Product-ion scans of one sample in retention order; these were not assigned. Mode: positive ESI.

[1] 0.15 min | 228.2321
strong (>30%): 115.964 228.232
medium (5-30%): 133.975
weak (<5%): 81.071 85.102 113.965 131.976 194.083 205.961

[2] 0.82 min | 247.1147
strong (>30%): 124.087 215.089 224.927
medium (5-30%): 84.961 136.088 192.913 207.126 210.924 216.096
weak (<5%): 85.066 86.098 132.103 136.079 155.108 167.109 185.118 220.910 224.906 225.930 226.897 237.911 238.916

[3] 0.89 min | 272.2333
strong (>30%): 227.175
medium (5-30%): 87.046 209.168 227.154 228.179
weak (<5%): 84.961 96.082 114.093 192.913 210.170 248.905

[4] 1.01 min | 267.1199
strong (>30%): 216.891 234.902 244.886
medium (5-30%): 103.077 182.028 188.899 243.892 245.890
weak (<5%): 83.086 93.071 109.102 136.063 142.010 183.015 224.991 226.879

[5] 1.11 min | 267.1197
strong (>30%): 216.891 244.886
medium (5-30%): 95.087 103.040 217.894 234.901 243.893 245.013 245.891
weak (<5%): 84.961 89.061 109.066 148.062 235.904

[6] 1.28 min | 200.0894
strong (>30%): 128.951 135.947 146.961 158.961 200.092
medium (5-30%): 88.969 90.949 95.051 100.077 102.093 107.952 113.965 114.057 125.961 131.976 153.958 155.975 156.985 176.975 177.956 181.088 194.946

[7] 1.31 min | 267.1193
strong (>30%): 216.894 234.902 244.885 245.011
medium (5-30%): 99.046 188.897 209.080 243.893 245.891
weak (<5%): 81.071 84.078 85.102 101.061 109.066 109.102 125.061 147.067 198.924 241.291 246.017 257.099

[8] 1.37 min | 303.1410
strong (>30%): 90.977 123.046 151.039 197.893 215.904 253.880
medium (5-30%): 84.961 107.050 123.038 139.041 147.045 152.044 181.051 200.166 208.885 217.108 226.897 263.908 273.096 276.902 280.870

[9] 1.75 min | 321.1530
strong (>30%): 303.141 321.153
medium (5-30%): 304.145
weak (<5%): 139.040 201.115 303.108 305.142

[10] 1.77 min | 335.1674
strong (>30%): 303.141 335.167
medium (5-30%): 304.145

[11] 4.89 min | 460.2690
strong (>30%): 119.086
medium (5-30%): 120.089 135.081 415.211
weak (<5%): 107.086 129.055 136.084 147.065 230.248 281.138 416.215

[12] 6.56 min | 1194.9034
strong (>30%): 115.112 117.091 173.154
medium (5-30%): 99.082 101.097 115.077 174.160 175.133 231.195 233.178 447.358
weak (<5%): 87.045 97.103 116.116 118.096 159.140 448.357

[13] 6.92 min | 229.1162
strong (>30%): 147.068 187.098 188.108
medium (5-30%): 95.062 106.040 110.072 121.974 122.071 130.968 146.073 147.080 148.088 149.082 161.082 163.100 165.011 165.962 173.084 188.094 189.114 190.109 202.111

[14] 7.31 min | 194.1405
strong (>30%): 83.061 85.077 97.076 109.076 110.072 111.092 112.087 136.087 138.102 149.082 150.103 151.098 152.118 153.113 177.113 194.143
medium (5-30%): 89.060 122.071 124.087 137.107 150.066 178.136

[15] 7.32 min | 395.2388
strong (>30%): 349.241 395.240
medium (5-30%): 116.973 173.013 174.992 189.006 191.004 303.233 331.178 349.194 350.243
weak (<5%): 110.072 158.997 176.988 177.007 187.029 191.023 313.172 333.179 350.200 351.189 367.202

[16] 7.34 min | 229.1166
strong (>30%): 147.068 187.098 188.108
medium (5-30%): 106.040 107.062 110.072 120.057 121.973 122.071 130.967 146.073 147.080 148.088 149.083 161.084 165.010 165.963 188.093 189.113 190.108 202.108
weak (<5%): 214.112

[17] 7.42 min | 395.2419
strong (>30%): 349.241 395.241
medium (5-30%): 189.008 331.183 349.194 350.241
weak (<5%): 83.898 90.978 112.088 173.013 174.991 177.008 303.233 333.179 350.198 363.371 367.206

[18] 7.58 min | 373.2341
strong (>30%): 90.977 327.227
medium (5-30%): 283.267 327.194 328.236 373.238
weak (<5%): 81.071 87.093 91.056 110.072 158.965 284.270

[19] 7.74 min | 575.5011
strong (>30%): 90.977 575.500
medium (5-30%): 158.964 226.952 509.300
weak (<5%): 85.102 89.061 279.064 304.898 323.094 327.231 357.267 367.118 373.230 385.298 399.314 411.146 431.285 443.340 473.352 543.338 553.355

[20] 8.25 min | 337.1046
strong (>30%): 337.104
medium (5-30%): 91.416 164.108 315.890
weak (<5%): 101.661

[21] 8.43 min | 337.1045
strong (>30%): 337.105
medium (5-30%): 77.750 104.815 120.715 284.467 294.948 315.889
weak (<5%): 80.612

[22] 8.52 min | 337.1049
strong (>30%): 337.105
medium (5-30%): 315.890 321.272 325.324

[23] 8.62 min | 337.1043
strong (>30%): 337.105
medium (5-30%): 127.803 183.081 213.666 315.890

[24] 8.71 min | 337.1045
strong (>30%): 337.104
medium (5-30%): 116.960 128.252 315.889

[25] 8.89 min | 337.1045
strong (>30%): 337.105
medium (5-30%): 201.254 293.180 315.889

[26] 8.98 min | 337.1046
strong (>30%): 337.104
medium (5-30%): 82.877 237.967 295.200 296.157 315.857 315.890

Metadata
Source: Homo sapiens
Instrument: Q Exactive
Preparation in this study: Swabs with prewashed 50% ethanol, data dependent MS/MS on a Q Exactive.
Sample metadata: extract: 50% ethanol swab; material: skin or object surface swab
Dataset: MS Group 4 Person 4.1 through 4.4
Repository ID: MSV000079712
